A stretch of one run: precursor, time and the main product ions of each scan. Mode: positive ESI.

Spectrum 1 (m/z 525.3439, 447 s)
(86.102 10)
(104.112 24)
(117.096 5)
(125.004 7)
(131.075 9)
(145.074 5)
(145.090 5)
(165.092 5)
(175.136 11)
(184.077 100)
(255.155 5)
(278.137 5)
(331.180 7)
(341.313 6)
(353.304 7)
(389.219 9)
(447.261 7)
(448.270 6)
(487.317 5)
(496.333 22)
(496.831 14)
(497.340 5)
(505.294 7)
(505.339 7)
(506.369 6)
(523.338 6)

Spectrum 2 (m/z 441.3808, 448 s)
(95.090 76)
(105.074 30)
(107.090 62)
(109.105 49)
(119.089 44)
(121.105 76)
(123.122 32)
(133.105 58)
(135.121 77)
(147.120 55)
(149.136 72)
(159.120 46)
(161.136 70)
(163.152 100)
(165.094 27)
(175.151 75)
(177.165 44)
(187.152 37)
(189.166 44)
(201.168 64)
(203.183 100)
(215.183 50)
(217.197 33)
(221.191 33)
(229.198 66)
(247.208 40)
(423.364 59)
(424.368 28)

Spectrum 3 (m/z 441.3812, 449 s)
(95.090 84)
(105.074 28)
(107.090 62)
(109.105 69)
(111.085 30)
(119.090 53)
(121.105 57)
(123.122 47)
(133.105 69)
(135.121 75)
(145.105 27)
(147.121 65)
(149.136 63)
(159.121 41)
(161.137 83)
(163.152 100)
(173.135 31)
(175.152 71)
(177.168 47)
(187.153 42)
(189.167 54)
(201.167 39)
(203.183 94)
(215.184 68)
(217.198 27)
(229.199 70)
(247.209 35)
(423.364 50)

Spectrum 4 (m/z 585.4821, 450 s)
(95.089 12)
(103.078 7)
(109.105 13)
(117.095 9)
(121.105 7)
(123.121 8)
(131.074 38)
(135.121 8)
(137.137 8)
(147.121 8)
(149.136 7)
(161.137 8)
(165.131 7)
(175.139 9)
(177.129 8)
(217.199 11)
(235.210 9)
(243.215 10)
(253.219 11)
(261.223 18)
(279.234 100)
(280.239 13)
(281.242 6)
(297.244 19)
(547.346 17)
(547.851 8)
(583.359 71)
(583.862 49)

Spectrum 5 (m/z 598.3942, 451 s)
(87.047 6)
(99.085 18)
(103.045 12)
(103.079 8)
(108.091 11)
(115.079 11)
(117.095 48)
(131.075 54)
(157.127 16)
(163.101 10)
(175.136 37)
(209.100 6)
(233.179 20)
(267.146 6)
(279.237 15)
(303.146 7)
(319.249 13)
(327.194 6)
(337.257 9)
(361.188 17)
(389.258 6)
(462.273 23)
(477.266 7)
(562.372 100)
(562.876 52)
(563.376 31)
(569.379 12)
(595.379 9)

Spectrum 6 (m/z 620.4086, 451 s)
(59.058 16)
(87.049 37)
(99.085 20)
(103.044 40)
(108.091 38)
(115.079 25)
(117.095 96)
(131.074 51)
(133.090 19)
(157.107 19)
(157.126 29)
(175.138 85)
(233.180 29)
(321.244 31)
(331.214 17)
(331.955 24)
(393.970 28)
(475.998 32)
(477.996 40)
(540.009 100)
(558.015 31)
(579.343 18)
(584.385 73)
(584.890 37)
(585.389 40)
(591.394 49)
(591.895 43)
(617.400 24)

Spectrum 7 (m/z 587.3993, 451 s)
(59.056 9)
(95.092 13)
(103.044 12)
(117.097 37)
(121.109 9)
(131.074 54)
(135.119 11)
(137.135 8)
(147.121 12)
(149.101 11)
(151.116 10)
(161.136 9)
(165.095 9)
(175.137 18)
(177.129 11)
(189.114 10)
(217.199 12)
(235.208 9)
(253.221 16)
(261.225 28)
(279.235 100)
(280.236 15)
(297.245 16)
(419.230 15)
(477.263 13)
(567.465 10)
(583.860 11)
(584.359 26)

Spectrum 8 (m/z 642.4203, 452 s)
(87.049 50)
(99.087 23)
(103.042 52)
(103.078 16)
(108.090 24)
(115.079 27)
(117.097 100)
(131.076 49)
(133.089 18)
(157.129 17)
(165.094 21)
(175.138 73)
(177.113 18)
(233.179 23)
(241.033 16)
(255.158 15)
(279.235 25)
(333.156 24)
(391.205 14)
(429.287 15)
(469.368 48)
(565.320 28)
(606.399 64)
(613.408 52)
(613.915 32)
(614.415 21)
(623.363 32)
(640.378 18)

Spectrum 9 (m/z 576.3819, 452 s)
(59.054 8)
(79.069 9)
(87.048 29)
(99.085 19)
(103.044 21)
(108.089 18)
(115.081 20)
(117.095 70)
(118.098 8)
(121.107 10)
(131.075 42)
(132.105 9)
(137.110 15)
(149.137 8)
(175.136 58)
(233.180 18)
(313.207 12)
(317.163 10)
(429.281 11)
(540.361 100)
(540.862 53)
(541.360 35)
(547.369 21)
(547.874 18)
(556.365 8)
(572.835 8)
(573.338 10)
(574.376 10)

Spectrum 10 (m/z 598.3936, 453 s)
(79.070 15)
(87.050 46)
(99.086 26)
(103.043 50)
(108.089 44)
(115.079 34)
(117.096 100)
(131.075 35)
(137.109 16)
(157.127 61)
(163.101 19)
(175.138 92)
(233.178 38)
(303.145 18)
(313.200 21)
(337.255 16)
(361.187 17)
(389.253 20)
(419.226 35)
(457.340 14)
(462.269 39)
(477.268 35)
(535.300 19)
(562.365 34)
(562.881 20)
(569.380 67)
(569.884 23)
(593.357 22)

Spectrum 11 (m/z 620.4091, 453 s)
(87.050 21)
(99.088 25)
(103.043 47)
(108.090 47)
(117.095 96)
(135.122 17)
(157.110 18)
(157.128 40)
(165.095 46)
(175.136 55)
(233.180 23)
(255.158 17)
(289.131 22)
(313.200 33)
(321.243 23)
(389.254 20)
(393.975 19)
(405.212 31)
(463.254 35)
(477.994 43)
(521.292 30)
(540.006 100)
(558.021 32)
(579.340 23)
(584.381 18)
(591.390 51)
(591.898 30)
(592.392 19)

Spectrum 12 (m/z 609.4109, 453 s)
(87.050 7)
(99.085 10)
(103.044 33)
(108.089 11)
(115.079 10)
(117.094 34)
(131.074 14)
(157.128 13)
(163.098 12)
(165.095 9)
(175.137 15)
(233.180 12)
(249.134 7)
(289.129 8)
(337.240 37)
(338.244 8)
(347.172 17)
(348.172 8)
(405.212 24)
(463.256 28)
(521.294 25)
(522.302 7)
(579.336 21)
(580.339 12)
(606.368 23)
(606.885 13)
(607.335 22)
(607.454 100)

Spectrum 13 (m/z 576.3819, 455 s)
(59.055 15)
(87.049 79)
(99.086 61)
(103.043 85)
(108.092 37)
(115.080 29)
(117.096 100)
(137.112 28)
(157.126 53)
(175.137 99)
(233.178 28)
(276.066 43)
(317.164 20)
(375.206 40)
(433.241 40)
(447.295 15)
(491.284 38)
(540.356 31)
(540.860 17)
(547.368 66)
(547.874 40)
(548.369 25)
(549.320 33)
(573.350 15)

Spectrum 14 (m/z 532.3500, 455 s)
(87.048 1)
(103.081 2)
(115.080 1)
(117.093 1)
(131.074 9)
(132.077 1)
(165.090 1)
(175.135 1)
(194.112 1)
(223.126 1)
(331.220 1)
(389.250 1)
(447.296 1)
(496.332 41)
(496.833 24)
(497.337 9)
(497.834 1)
(529.342 1)
(532.343 100)

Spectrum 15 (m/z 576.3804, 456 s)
(79.072 10)
(87.049 40)
(99.084 48)
(103.043 40)
(108.090 32)
(114.042 13)
(115.081 14)
(117.095 89)
(137.111 16)
(157.126 21)
(175.136 53)
(176.140 10)
(214.084 19)
(226.084 13)
(233.177 27)
(276.069 100)
(277.071 10)
(291.222 11)
(317.159 14)
(375.204 27)
(433.244 27)
(491.286 23)
(540.358 16)
(547.367 58)
(547.871 29)
(549.325 31)
(550.327 12)

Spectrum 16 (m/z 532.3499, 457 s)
(87.051 2)
(99.085 2)
(103.079 2)
(117.096 4)
(131.075 6)
(132.078 1)
(175.136 6)
(201.101 2)
(230.122 1)
(337.211 1)
(389.253 1)
(447.294 2)
(496.333 41)
(496.835 20)
(497.333 6)
(530.423 1)
(532.344 100)

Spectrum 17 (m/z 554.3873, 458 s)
(83.092 22)
(87.049 100)
(101.101 28)
(103.046 29)
(108.091 63)
(115.080 33)
(117.074 21)
(117.096 83)
(131.074 37)
(145.090 26)
(157.125 74)
(175.139 71)
(184.078 23)
(233.178 27)
(255.162 22)
(313.279 53)
(389.220 25)
(411.354 26)
(447.258 29)
(487.326 25)
(518.344 39)
(518.853 26)
(525.354 66)
(525.854 97)
(526.351 41)
(526.872 25)

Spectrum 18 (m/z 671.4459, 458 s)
(103.080 12)
(115.078 7)
(117.096 9)
(131.074 100)
(132.078 5)
(189.115 21)
(193.117 7)
(233.179 5)
(247.158 6)
(327.183 5)
(501.311 5)
(635.416 69)
(635.923 63)
(636.424 33)
(636.933 10)
(668.396 6)
(668.905 5)
(669.397 6)

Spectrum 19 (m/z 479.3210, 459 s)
(133.105 2)
(135.119 3)
(163.152 2)
(165.094 7)
(166.099 2)
(187.038 4)
(188.044 2)
(191.109 2)
(205.125 2)
(327.194 8)
(395.258 15)
(396.261 3)
(463.285 2)
(479.315 100)

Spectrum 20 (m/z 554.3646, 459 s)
(87.048 30)
(89.064 47)
(99.084 21)
(108.086 16)
(115.079 20)
(117.094 32)
(131.076 31)
(133.087 13)
(175.099 14)
(233.176 20)
(255.165 15)
(313.277 15)
(331.179 19)
(331.216 16)
(371.240 13)
(389.213 32)
(429.286 15)
(447.256 37)
(447.301 22)
(448.266 20)
(487.320 13)
(505.301 22)
(525.350 100)
(525.851 96)
(526.359 24)
(551.360 16)

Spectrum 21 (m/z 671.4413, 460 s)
(99.084 7)
(103.080 22)
(115.078 9)
(117.096 41)
(131.074 100)
(132.077 9)
(133.089 7)
(175.136 25)
(193.118 6)
(230.120 8)
(371.243 7)
(635.420 81)
(635.833 6)
(635.921 52)
(636.423 31)
(636.928 9)
(669.390 8)
(669.467 11)

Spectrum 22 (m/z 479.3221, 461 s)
(89.063 53)
(109.105 33)
(123.121 59)
(133.091 55)
(135.124 34)
(147.120 56)
(165.093 57)
(187.035 33)
(239.152 34)
(315.236 34)
(327.195 100)
(328.204 38)
(395.256 73)

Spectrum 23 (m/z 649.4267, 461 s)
(87.050 7)
(99.084 8)
(103.045 8)
(103.080 22)
(108.087 7)
(115.080 9)
(117.096 35)
(131.075 97)
(145.110 7)
(175.135 20)
(177.115 9)
(189.116 15)
(279.236 8)
(291.210 7)
(375.238 7)
(385.221 9)
(487.339 6)
(613.404 100)
(613.903 60)
(614.410 29)
(646.473 8)
(647.431 22)

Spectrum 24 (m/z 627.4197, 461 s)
(103.079 16)
(115.081 6)
(117.095 31)
(131.074 75)
(133.093 7)
(163.101 7)
(175.137 30)
(189.117 9)
(193.116 7)
(327.186 7)
(591.396 100)
(591.894 75)
(592.400 14)
(592.906 8)
(624.032 12)
(625.405 9)

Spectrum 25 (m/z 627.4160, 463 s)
(87.048 21)
(99.085 18)
(103.043 17)
(103.080 13)
(108.089 12)
(115.078 13)
(117.095 65)
(131.075 92)
(133.088 11)
(157.123 14)
(175.137 51)
(186.131 9)
(201.131 12)
(233.177 16)
(419.223 13)
(477.273 9)
(563.383 9)
(591.391 100)
(591.897 69)
(592.390 35)
(593.377 9)
(598.404 12)
(598.899 14)
(624.041 17)
(625.405 9)

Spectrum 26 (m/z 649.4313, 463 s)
(87.048 49)
(99.084 22)
(100.088 14)
(103.041 21)
(108.090 45)
(115.079 37)
(117.095 93)
(131.074 66)
(133.090 20)
(157.125 21)
(158.129 16)
(175.136 100)
(176.138 13)
(186.130 11)
(233.177 36)
(255.160 11)
(291.220 14)
(313.202 15)
(405.212 11)
(613.407 79)
(613.912 38)
(614.419 16)
(620.412 21)
(620.921 31)
(646.429 18)
(647.351 21)
(647.442 47)

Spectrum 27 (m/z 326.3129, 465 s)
(62.066 16)
(67.060 13)
(69.077 13)
(79.060 10)
(81.077 14)
(83.091 46)
(91.059 6)
(93.076 19)
(95.090 33)
(97.070 8)
(97.106 17)
(98.063 4)
(98.109 4)
(107.090 16)
(109.105 30)
(121.106 31)
(123.119 5)
(125.102 5)
(135.120 29)
(149.136 11)
(151.152 4)
(163.152 5)
(247.244 6)
(265.255 8)
(308.299 100)
(309.284 62)
(310.287 11)
(326.310 22)

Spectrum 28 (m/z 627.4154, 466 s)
(87.049 54)
(99.085 29)
(103.043 34)
(108.090 52)
(115.080 27)
(117.096 100)
(137.111 13)
(147.070 13)
(157.126 38)
(166.132 12)
(175.136 65)
(176.142 12)
(233.178 24)
(255.155 12)
(313.201 14)
(361.188 23)
(389.253 16)
(419.227 33)
(447.296 15)
(477.269 15)
(535.310 12)
(591.396 16)
(593.349 15)
(598.404 37)
(598.911 19)
(624.029 12)

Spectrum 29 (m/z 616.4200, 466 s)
(87.050 24)
(99.087 28)
(103.044 70)
(115.079 28)
(117.095 84)
(131.078 27)
(147.068 45)
(175.136 71)
(205.110 25)
(233.180 15)
(255.163 14)
(285.133 16)
(303.145 20)
(361.186 81)
(362.189 19)
(371.241 14)
(389.253 23)
(419.227 100)
(420.229 28)
(477.269 76)
(478.274 22)
(535.310 100)
(536.313 23)
(591.334 17)
(593.352 73)
(594.353 34)
(613.392 48)
(613.440 26)

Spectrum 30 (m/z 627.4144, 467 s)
(87.049 45)
(99.084 44)
(103.044 39)
(108.090 50)
(115.081 27)
(117.094 100)
(137.111 23)
(157.108 24)
(157.127 33)
(175.136 86)
(233.177 37)
(313.199 21)
(361.183 36)
(389.253 17)
(419.228 22)
(477.268 25)
(535.306 34)
(593.353 40)
(598.402 51)
(598.903 46)
(599.402 18)

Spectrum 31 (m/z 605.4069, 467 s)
(79.070 13)
(87.049 48)
(99.086 32)
(103.044 21)
(108.089 38)
(115.078 28)
(117.096 60)
(137.111 13)
(157.125 49)
(165.095 100)
(166.096 9)
(175.137 56)
(233.177 23)
(313.203 13)
(317.159 9)
(375.207 15)
(431.381 10)
(433.243 18)
(487.325 9)
(491.281 14)
(549.324 18)
(569.379 10)
(576.387 26)
(576.884 17)
(577.389 9)
(602.390 18)
(602.723 8)
(603.407 18)

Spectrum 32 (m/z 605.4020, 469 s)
(79.073 11)
(87.048 18)
(99.085 18)
(103.043 18)
(108.091 17)
(115.079 8)
(117.095 53)
(137.113 8)
(157.126 17)
(165.062 8)
(165.095 100)
(166.097 10)
(175.137 33)
(233.177 18)
(255.160 9)
(313.203 21)
(317.158 11)
(375.201 16)
(389.249 14)
(433.243 12)
(549.330 16)
(576.389 39)
(576.885 23)
(577.385 13)
(602.382 8)
(603.337 12)
(603.401 18)

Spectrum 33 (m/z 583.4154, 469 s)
(79.069 27)
(86.099 21)
(87.049 67)
(99.085 58)
(103.044 46)
(108.090 100)
(115.079 19)
(117.095 77)
(118.097 15)
(131.074 39)
(132.105 40)
(137.113 40)
(145.091 29)
(151.079 15)
(157.126 84)
(159.140 18)
(175.136 93)
(233.178 43)
(291.215 17)
(339.291 62)
(340.292 18)
(505.338 16)
(547.355 42)
(547.868 32)
(548.372 23)
(554.375 32)
(554.876 40)
(555.373 15)

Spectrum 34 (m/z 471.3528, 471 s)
(135.118 10)
(227.062 12)
(321.279 100)
(469.332 9)

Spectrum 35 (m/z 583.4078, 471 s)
(81.075 16)
(87.048 50)
(99.085 32)
(108.090 26)
(115.079 15)
(117.058 21)
(117.094 45)
(131.072 26)
(157.126 39)
(175.137 49)
(219.127 16)
(233.176 22)
(331.178 22)
(339.290 35)
(371.210 19)
(389.216 25)
(389.258 19)
(547.870 17)
(554.372 100)
(554.872 37)
(555.381 18)

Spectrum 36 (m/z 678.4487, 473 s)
(108.090 23)
(117.095 39)
(131.075 63)
(133.092 11)
(157.126 13)
(175.138 33)
(219.161 10)
(233.176 12)
(642.429 100)
(642.928 73)
(643.434 23)
(675.445 20)
(676.440 9)

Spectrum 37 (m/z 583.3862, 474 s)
(99.085 15)
(117.057 22)
(117.095 59)
(131.074 14)
(145.091 21)
(157.106 17)
(157.127 18)
(175.138 47)
(255.162 14)
(313.168 19)
(331.171 25)
(339.288 27)
(389.220 25)
(389.256 25)
(447.253 22)
(505.299 24)
(554.376 100)
(554.875 82)
(555.372 38)
(563.383 15)
(581.372 15)

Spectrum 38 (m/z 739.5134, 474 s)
(86.101 24)
(87.050 5)
(99.086 3)
(108.091 8)
(116.075 18)
(117.095 10)
(120.085 20)
(133.090 4)
(157.125 4)
(175.137 11)
(233.168 10)
(261.164 7)
(263.142 29)
(264.144 7)
(346.276 6)
(364.288 5)
(389.254 2)
(459.361 35)
(460.364 9)
(477.372 6)
(624.437 3)
(736.487 2)
(737.488 100)
(737.989 87)

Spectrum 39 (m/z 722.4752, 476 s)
(87.049 22)
(99.085 36)
(103.043 15)
(108.090 23)
(115.079 28)
(117.095 100)
(118.099 16)
(137.110 22)
(157.105 18)
(157.126 32)
(175.137 70)
(180.091 25)
(186.127 29)
(233.178 45)
(313.202 21)
(319.141 14)
(371.244 13)
(377.182 19)
(389.255 23)
(435.221 26)
(523.305 14)
(538.517 14)
(551.305 17)
(609.346 14)
(639.391 16)
(667.388 25)
(693.462 26)
(697.435 14)

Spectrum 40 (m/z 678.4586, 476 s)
(87.049 58)
(99.086 37)
(103.043 19)
(103.082 18)
(108.089 62)
(115.079 23)
(117.096 100)
(131.075 13)
(133.090 16)
(137.112 15)
(157.127 46)
(158.129 14)
(159.141 10)
(175.136 73)
(207.125 16)
(233.177 34)
(291.222 15)
(347.170 12)
(405.212 15)
(447.289 12)
(637.376 10)
(642.432 25)
(642.923 13)
(649.431 23)
(649.941 19)
(650.421 11)
(675.449 18)
(676.458 14)

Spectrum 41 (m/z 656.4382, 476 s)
(79.069 23)
(87.050 40)
(99.084 41)
(103.044 43)
(108.090 60)
(115.080 43)
(116.083 11)
(117.095 100)
(118.096 17)
(131.072 30)
(133.089 13)
(137.111 19)
(147.071 14)
(157.127 25)
(175.137 60)
(205.107 14)
(233.177 56)
(361.186 14)
(371.238 11)
(419.229 23)
(477.263 25)
(596.057 23)
(620.414 53)
(620.920 25)
(621.408 15)
(627.419 26)
(627.922 18)
(654.915 13)

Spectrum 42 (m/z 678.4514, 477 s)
(87.049 66)
(99.085 37)
(101.101 13)
(103.043 33)
(108.090 87)
(115.080 27)
(117.095 100)
(131.073 20)
(137.111 41)
(157.108 16)
(157.127 47)
(163.102 15)
(166.133 18)
(175.136 92)
(186.127 19)
(233.175 33)
(253.130 13)
(255.157 16)
(313.200 19)
(331.211 13)
(429.283 13)
(463.253 20)
(521.292 24)
(579.328 22)
(637.372 16)
(649.433 40)
(649.939 25)
(675.444 15)

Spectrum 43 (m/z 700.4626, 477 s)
(87.049 46)
(99.085 40)
(103.044 29)
(108.089 23)
(115.081 20)
(117.095 100)
(131.072 15)
(147.070 19)
(157.125 30)
(158.078 18)
(163.101 15)
(175.136 62)
(176.141 23)
(233.178 38)
(255.159 15)
(331.211 28)
(333.155 35)
(389.252 27)
(391.186 20)
(447.290 20)
(449.240 24)
(507.277 16)
(565.320 20)
(623.361 29)
(671.448 44)
(671.947 25)
(681.399 38)
(682.414 19)

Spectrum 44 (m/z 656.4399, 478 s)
(87.049 65)
(99.084 44)
(103.043 34)
(108.091 65)
(115.079 38)
(117.095 100)
(118.101 13)
(131.076 18)
(137.111 33)
(157.107 26)
(157.126 31)
(163.102 16)
(175.136 64)
(205.110 13)
(233.177 54)
(331.215 13)
(361.185 33)
(389.254 19)
(419.222 25)
(593.352 20)
(620.915 14)
(627.421 39)
(627.917 17)
(651.393 17)

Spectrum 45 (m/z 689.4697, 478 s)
(87.049 49)
(99.085 42)
(103.043 55)
(115.081 35)
(117.095 87)
(131.073 26)
(133.091 35)
(147.068 22)
(157.126 58)
(175.136 100)
(176.140 27)
(207.128 33)
(233.176 45)
(235.120 31)
(333.154 83)
(389.251 24)
(391.194 86)
(449.233 70)
(507.278 66)
(565.328 37)
(566.321 29)
(623.362 63)
(681.405 72)
(682.411 30)
(685.931 54)
(686.429 66)
(686.932 39)
(687.426 45)

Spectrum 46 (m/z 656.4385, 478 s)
(87.049 38)
(89.065 13)
(99.085 24)
(103.042 32)
(108.090 53)
(115.081 21)
(117.095 100)
(137.111 18)
(157.123 42)
(163.101 14)
(175.137 60)
(233.179 29)
(291.219 11)
(313.201 23)
(331.207 16)
(361.188 21)
(389.250 16)
(419.226 26)
(447.294 15)
(477.270 19)
(478.274 12)
(505.337 14)
(535.309 21)
(593.354 23)
(627.420 32)
(627.917 22)
(628.420 11)
(651.394 28)

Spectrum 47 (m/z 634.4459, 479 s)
(79.070 18)
(87.048 78)
(97.070 12)
(99.085 49)
(103.043 43)
(108.089 78)
(115.078 46)
(117.095 89)
(118.097 13)
(119.074 13)
(137.112 55)
(157.106 13)
(157.126 65)
(166.134 14)
(175.136 100)
(233.177 53)
(291.221 17)
(375.201 15)
(389.254 22)
(433.243 12)
(447.298 14)
(491.288 24)
(549.327 15)
(598.401 14)
(605.406 53)
(605.912 35)
(631.412 22)
(631.447 22)

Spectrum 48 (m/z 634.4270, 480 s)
(87.049 92)
(99.085 52)
(101.101 14)
(103.044 27)
(108.089 64)
(115.081 40)
(117.095 100)
(137.109 25)
(147.069 15)
(157.126 66)
(165.080 13)
(175.137 81)
(176.140 17)
(233.176 36)
(313.203 15)
(317.158 28)
(375.200 25)
(389.248 17)
(433.238 19)
(491.289 18)
(549.316 14)
(605.412 38)
(605.916 22)
(607.371 22)
(631.452 27)
(632.450 14)

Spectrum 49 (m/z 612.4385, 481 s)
(83.090 14)
(87.048 89)
(99.084 74)
(103.043 42)
(108.091 83)
(115.081 44)
(117.095 100)
(131.076 36)
(133.090 14)
(137.110 52)
(157.127 75)
(175.137 78)
(233.176 39)
(371.245 17)
(471.386 12)
(552.367 27)
(552.706 18)
(583.388 15)
(583.906 21)
(609.341 38)
(609.456 14)
(610.347 31)

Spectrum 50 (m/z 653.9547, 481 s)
(79.070 17)
(87.049 27)
(99.086 31)
(103.044 21)
(108.089 19)
(115.081 25)
(117.096 95)
(119.074 17)
(157.124 35)
(175.137 69)
(186.122 17)
(205.111 15)
(233.181 43)
(331.213 18)
(361.182 42)
(389.252 24)
(419.227 47)
(447.301 19)
(477.268 37)
(535.314 28)
(593.356 18)
(627.420 36)
(627.926 30)
(649.942 19)
(650.434 100)
(650.936 22)
(651.390 40)
(651.449 23)

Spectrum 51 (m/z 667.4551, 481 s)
(81.038 27)
(99.083 33)
(103.044 33)
(108.090 29)
(115.078 23)
(117.095 42)
(131.075 83)
(157.126 25)
(163.099 25)
(175.138 68)
(233.174 38)
(347.173 47)
(405.210 71)
(463.251 35)
(521.289 47)
(565.355 22)
(579.330 49)
(606.083 21)
(634.414 100)
(634.909 45)
(635.419 26)
(637.376 64)
(638.379 38)
(663.914 63)
(664.421 78)
(664.937 61)
(665.422 35)
(665.499 51)

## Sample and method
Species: Mus musculus
Instrument: impact
Preparation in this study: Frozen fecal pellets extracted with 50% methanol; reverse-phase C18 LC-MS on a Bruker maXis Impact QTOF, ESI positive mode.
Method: LC-MS C18 positive ESI, maXis Impact
Health: healthy
Material: feces
Extract: 50% methanol
Time: day 21 post-infection
Treatment: uninfected control
Infection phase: post
Latitude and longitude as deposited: 32.84 N, 117.26 W
Tags: Chagas, fecal, Trypanosoma cruzi
